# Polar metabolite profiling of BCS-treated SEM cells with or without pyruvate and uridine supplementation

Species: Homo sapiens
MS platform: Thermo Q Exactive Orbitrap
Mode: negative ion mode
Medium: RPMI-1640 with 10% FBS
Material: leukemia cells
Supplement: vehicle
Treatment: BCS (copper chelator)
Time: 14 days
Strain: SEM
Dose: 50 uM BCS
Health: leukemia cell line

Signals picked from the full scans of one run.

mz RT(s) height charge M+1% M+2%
846.593 111 1.5e6 1 50 -
260.992 111 1.5e6 1 17 -
227.202 111 1.4e6 1 19 -
265.029 111 1.4e6 - - -
275.979 111 1.3e6 - - -
374.245 112 4.8e6 1 26 4
408.980 112 2.3e6 1 24 22
820.575 113 2.7e6 1 55 15
792.543 113 1.5e6 1 39 -
293.176 114 4.3e6 1 20 -
274.002 114 1.5e6 1 11 -
309.171 114 1.8e6 1 14 -
199.170 114 1.6e6 1 12 -
547.962 115 1.0e7 1 24 40
171.139 118 3.4e6 1 12 -
763.566 118 1.8e6 1 49 12
157.123 121 1.3e7 1 10 -
192.049 124 1.1e7 1 11 4
333.092 124 7.8e6 1 17 4
289.102 124 2.4e6 1 16 4
165.041 124 1.8e6 1 3 13
143.108 126 5.6e6 1 8 -
242.176 131 3.0e7 1 14 1
457.053 133 1.9e6 1 26 7
129.092 133 5.8e6 1 8 -
94.980 133 2.1e6 - - -
228.160 137 3.6e6 1 12 -
236.002 139 2.3e6 1 13 4
503.981 139 2.1e6 1 21 10
155.986 139 2.8e7 1 7 33
115.076 139 9.1e6 1 7 -
125.988 139 6.0e6 1 7 -
199.976 139 4.7e6 1 8 35
161.036 139 3.6e6 1 7 -
141.983 139 2.8e6 1 4 32
129.056 139 2.4e6 - - -
192.012 139 2.0e6 1 11 -
135.056 141 1.1e7 1 8 -
259.031 141 9.8e6 2 28 -
379.006 142 1.5e6 1 14 10
422.996 142 1.4e6 1 18 10
91.022 150 2.1e6 1 3 4
91.022 157 2.4e6 - - -
94.980 160 2.2e6 - - -
170.001 166 8.5e6 1 7 33
91.022 166 1.9e6 - - -
150.990 168 1.9e6 - - -
148.994 173 4.3e7 1 8 -
222.982 173 1.9e7 - - -
446.971 173 1.7e7 - - -
120.999 173 9.5e6 - - -
180.988 173 3.3e6 - - -
147.020 173 2.8e6 - - -
94.980 173 2.2e6 - - -
259.031 174 6.4e6 2 27 -
161.989 174 1.6e6 - - -
164.989 177 6.2e6 - - -
447.974 177 3.0e6 - - -
223.985 177 1.6e6 1 9 6
150.002 177 1.4e6 - - -
193.008 179 1.1e7 - - -
178.992 180 7.1e7 1 8 -
94.980 180 2.2e6 - - -
121.029 180 2.0e6 - - -
169.992 182 1.0e7 - - -
121.029 186 1.8e6 1 7 -
91.022 194 2.1e6 - - -
122.991 194 1.4e6 - - -
319.969 198 3.3e6 1 14 9
410.960 199 1.4e7 1 16 8
381.970 199 2.4e6 1 21 11
124.991 200 2.1e6 1 3 -
126.968 201 4.6e6 - - -
94.980 201 2.5e6 - - -
396.998 201 1.5e6 - - -
458.909 203 1.9e7 1 18 18
110.991 206 4.1e6 - - -
126.968 207 6.5e6 - - -
365.975 210 5.0e6 1 16 9
124.994 210 2.5e6 - - -
110.991 212 6.4e6 - - -
126.968 213 8.0e6 - - -
426.937 214 1.6e8 1 17 13
292.964 215 7.9e6 - - -
338.957 216 4.7e6 1 15 16
142.963 216 2.8e6 - - -
170.958 216 1.7e6 - - -
122.991 217 9.7e6 - - -
382.947 217 2.1e6 - - -
129.019 219 6.9e6 1 7 -
139.989 219 1.8e6 - - -
186.957 220 5.8e6 - - -
154.963 222 2.2e7 - - -
126.968 222 9.8e6 1 7 -
120.999 222 6.9e6 - - -
289.953 223 2.0e6 - - -
184.961 223 6.5e7 - - -
123.009 223 2.1e6 - - -
822.913 226 3.8e6 1 32 -
228.951 228 9.5e6 - - -
257.994 228 3.5e6 - - -
394.762 228 1.5e6 - - -
185.964 229 4.5e6 - - -
94.996 232 1.6e6 - - -
91.022 232 1.4e6 - - -
394.923 233 3.3e6 - - -
258.977 235 2.0e6 - - -
306.967 235 1.4e6 - - -
258.092 237 2.4e6 - - -
291.957 238 1.8e6 - - -
258.004 240 2.6e6 - - -
257.999 241 3.0e6 - - -
122.991 242 2.8e7 - - -
106.996 242 2.0e6 - - -
198.002 242 1.5e6 - - -
257.963 244 3.7e6 - - -
259.970 244 1.4e6 - - -
394.896 245 2.2e6 - - -
395.166 247 2.1e6 1 25 -
153.988 248 1.7e6 - - -
87.996 248 1.7e6 - - -
155.976 250 1.6e6 - - -
154.995 250 1.4e6 - - -
232.986 251 2.0e6 - - -
108.003 251 1.5e6 - - -
258.977 253 2.4e6 - - -
812.923 254 3.3e6 - - -
138.988 254 2.8e6 - - -
87.996 254 2.7e6 - - -
156.959 254 2.4e6 - - -
155.966 254 1.7e6 - - -
795.940 254 1.4e6 - - -
205.974 254 1.3e6 - - -
459.912 255 1.4e6 - - -
122.991 256 3.6e7 - - -
148.994 256 2.0e7 1 8 -
151.981 256 5.1e6 - - -
306.967 256 2.2e6 - - -
335.016 256 2.0e6 - - -
262.984 257 1.8e6 - - -
197.481 257 1.9e6 - - -
823.916 257 1.4e6 - - -
257.994 260 1.2e7 - - -
173.006 260 1.6e6 - - -
94.996 262 3.4e6 - - -
148.994 263 1.1e7 - - -
107.991 263 6.1e6 - - -
257.875 263 4.1e6 - - -
212.984 263 2.0e6 - - -
382.966 263 1.4e6 - - -
243.985 263 1.4e6 - - -
394.896 264 2.7e6 - - -
122.991 264 3.5e7 - - -
257.999 264 4.9e6 - - -
138.991 264 2.0e6 - - -
112.987 264 1.8e6 - - -
138.968 264 1.6e6 - - -
394.923 266 6.0e6 - - -
228.008 266 1.6e6 - - -
207.982 266 1.4e6 - - -
87.996 267 2.9e6 - - -
111.994 267 2.3e6 - - -
795.939 267 1.7e6 - - -
154.996 267 1.5e6 - - -
123.009 267 1.4e6 - - -
257.970 269 1.2e7 - - -
94.996 269 2.3e6 - - -
206.990 269 1.9e6 - - -
155.976 269 1.4e6 - - -
138.991 270 2.0e6 - - -
234.985 270 1.8e6 - - -
262.983 271 1.8e6 - - -
106.996 272 3.0e6 - - -
153.992 273 1.2e7 - - -
168.984 273 8.0e6 - - -
87.996 273 3.2e6 - - -
139.023 273 1.7e6 - - -
394.757 274 3.6e6 - - -
122.991 275 3.6e7 - - -
110.991 275 2.9e7 - - -
138.988 275 3.3e6 - - -
140.990 275 1.5e6 - - -
382.947 275 1.4e6 - - -
258.010 276 6.4e6 - - -
196.979 276 1.5e7 - - -
94.996 276 3.3e6 - - -
225.997 276 2.8e6 - - -
258.026 276 1.7e6 - - -
205.974 278 1.6e6 - - -
88.107 278 1.5e6 - - -
261.990 278 1.4e6 - - -
201.021 279 3.1e6 - - -
395.035 280 3.4e6 - - -
173.006 281 1.6e6 - - -
197.481 281 1.5e6 - - -
123.994 282 3.1e6 - - -
202.987 282 1.6e6 - - -
152.989 283 1.8e8 - - -
306.967 283 3.0e6 - - -
189.992 283 1.7e6 - - -
395.941 283 1.5e6 - - -
258.010 285 6.6e6 - - -
394.879 285 1.8e6 - - -
258.977 285 5.2e6 - - -
215.995 285 4.8e6 - - -
395.165 285 2.9e6 - - -
141.985 285 1.6e6 - - -
258.098 286 1.8e6 - - -
260.987 286 2.0e7 - - -
124.994 286 7.9e6 - - -
257.873 286 5.2e6 - - -
87.996 286 3.7e6 - - -
106.996 286 3.3e6 - - -
212.017 286 2.0e6 - - -
88.106 286 1.6e6 - - -
394.923 288 8.5e6 - - -
394.896 288 3.6e6 - - -
335.016 288 2.1e6 - - -
228.978 288 3.8e6 - - -
200.013 288 2.1e6 - - -
205.974 288 1.9e6 - - -
229.998 288 1.4e6 - - -
205.986 289 1.3e7 1 13 -
257.970 289 1.2e7 - - -
258.088 289 5.6e6 - - -
395.169 289 4.0e6 - - -
153.988 289 2.0e6 - - -
352.981 289 1.5e6 - - -
395.007 291 6.5e6 - - -
396.021 291 1.7e6 - - -
231.982 291 1.7e7 - - -
256.973 291 3.6e6 - - -
138.002 291 2.2e6 - - -
88.106 291 1.8e6 - - -
395.035 292 3.5e6 - - -
258.018 292 2.5e6 - - -
140.982 292 1.4e7 - - -
168.045 292 1.6e6 - - -
227.005 294 1.4e7 - - -
274.980 294 6.5e6 - - -
214.987 294 2.9e6 - - -
201.001 294 2.7e6 - - -
212.017 294 2.0e6 - - -
350.975 295 7.7e7 - - -
257.963 295 5.1e6 - - -
261.974 295 2.4e6 - - -
228.997 295 1.8e6 - - -
395.020 296 1.0e7 - - -
258.010 296 6.3e6 - - -
94.996 297 2.9e6 - - -
108.003 297 1.4e6 - - -
394.745 298 2.2e6 - - -
262.983 298 1.9e6 - - -
87.996 298 4.6e6 - - -
395.172 298 4.4e6 - - -
154.996 298 1.9e6 - - -
112.987 298 1.8e6 - - -
257.999 300 5.7e6 - - -
259.970 300 2.6e6 - - -
234.969 300 2.2e6 - - -
243.985 300 1.8e6 - - -
88.107 300 1.8e6 - - -
351.978 301 1.3e7 - - -
301.011 301 3.3e6 - - -
235.977 301 1.7e6 - - -
241.974 301 1.5e6 - - -
214.995 303 1.6e6 - - -
395.007 304 7.1e6 - - -
352.970 304 8.4e6 - - -
232.993 304 3.1e6 - - -
177.979 304 2.8e6 - - -
258.099 305 1.6e6 - - -
229.986 305 2.0e8 1 12 -
242.982 305 1.2e7 - - -
171.988 305 6.9e6 - - -
257.871 305 6.1e6 - - -
138.988 305 3.5e6 - - -
232.986 305 2.8e6 - - -
198.002 305 2.7e6 - - -
261.974 307 2.6e6 - - -
88.107 307 1.6e6 - - -
394.896 308 3.8e6 - - -
135.986 308 4.4e6 - - -
258.977 308 3.6e6 - - -
139.985 308 2.4e6 - - -
303.974 310 3.4e7 - - -
258.010 310 7.1e6 - - -
199.010 310 1.3e7 - - -
245.981 310 9.3e6 - - -
184.023 310 1.8e6 - - -
261.204 311 2.3e6 - - -
394.743 311 1.6e6 - - -
257.981 311 2.2e9 1 14 9
273.976 311 4.3e7 - - -
122.991 311 3.7e7 - - -
232.974 311 1.8e7 - - -
244.973 311 5.8e6 - - -
275.972 311 4.3e6 - - -
171.015 311 3.9e6 - - -
162.002 311 3.6e6 - - -
259.970 311 2.5e6 - - -
202.987 311 2.1e6 - - -
138.002 311 1.6e6 - - -
262.983 312 2.3e6 - - -
138.986 313 2.8e8 - - -
110.991 313 2.8e7 - - -
174.002 313 2.5e6 - - -
153.988 313 2.4e6 - - -
307.015 314 1.4e6 - - -
257.995 314 1.5e7 - - -
170.995 314 8.7e6 - - -
204.979 314 5.5e6 - - -
206.990 314 1.7e6 - - -
229.998 314 1.6e6 - - -
258.010 315 6.7e6 - - -
200.017 316 1.7e7 - - -
172.023 316 7.1e6 - - -
138.988 316 3.0e6 - - -
88.107 316 1.8e6 - - -
275.979 317 4.4e7 - - -
231.990 317 1.9e7 - - -
87.885 317 1.6e7 - - -
155.000 317 1.2e7 - - -
216.979 317 5.7e6 - - -
87.996 317 4.6e6 - - -
213.992 319 1.1e7 - - -
394.763 319 3.5e6 - - -
123.986 319 2.4e6 - - -
257.959 320 7.5e6 - - -
201.992 320 3.8e6 - - -
106.996 320 3.1e6 - - -
258.977 320 2.6e6 - - -
154.994 320 1.8e6 - - -
352.980 320 1.6e6 - - -
394.923 321 1.0e7 - - -
277.975 322 5.1e6 - - -
134.007 322 2.4e6 - - -
260.992 323 3.0e7 1 13 -
110.991 323 2.5e7 - - -
87.996 323 5.3e6 - - -
138.991 323 2.0e6 - - -
154.996 323 1.7e6 - - -
246.985 323 1.5e6 - - -
175.486 323 1.5e6 - - -
394.992 325 1.4e7 - - -
230.981 325 6.4e6 - - -
257.874 325 5.3e6 - - -
94.996 325 3.1e6 - - -
153.988 325 2.5e6 - - -
108.003 325 1.5e6 - - -
229.959 326 5.3e6 - - -
257.945 326 2.8e6 - - -
394.743 326 2.0e6 - - -
307.022 326 2.0e6 - - -
138.020 326 2.9e7 1 8 -
139.989 326 2.0e7 1 9 -
154.985 326 8.9e6 - - -
226.008 326 4.3e6 - - -
152.984 326 1.6e6 - - -
228.008 326 1.5e6 - - -
174.984 327 8.1e6 - - -
199.982 327 7.2e6 - - -
308.990 327 5.1e6 - - -
212.984 327 2.5e6 - - -
111.994 327 1.8e6 - - -
152.985 327 1.7e6 - - -
206.990 327 1.5e6 - - -
120.999 327 1.4e6 - - -
306.985 329 3.6e8 - - -
259.984 329 2.4e8 - - -
233.981 329 1.6e7 - - -
395.020 329 9.8e6 1 18 -
395.925 329 1.8e6 - - -
261.980 329 2.0e7 - - -
87.885 329 1.8e7 - - -
257.992 329 1.2e7 - - -
198.990 329 1.1e7 - - -
304.977 329 5.5e6 - - -
305.970 329 3.8e6 - - -
198.002 329 2.3e6 - - -
88.106 329 2.1e6 - - -
189.979 329 1.6e6 - - -
277.995 330 3.8e6 - - -
395.968 330 3.9e8 - - -
396.960 330 2.0e8 - - -
308.981 330 3.5e7 - - -
394.938 330 1.9e7 - - -
276.988 330 1.5e7 - - -
151.981 330 6.5e6 - - -
795.941 330 3.0e6 - - -
207.982 330 1.7e6 - - -
228.997 330 1.4e6 - - -
262.988 332 2.9e6 - - -
257.999 332 6.2e6 - - -
394.999 332 6.0e6 - - -
108.003 332 1.9e6 - - -
215.987 332 1.8e6 - - -
278.983 332 1.7e6 - - -
257.953 333 7.8e6 - - -
306.956 333 1.6e6 - - -
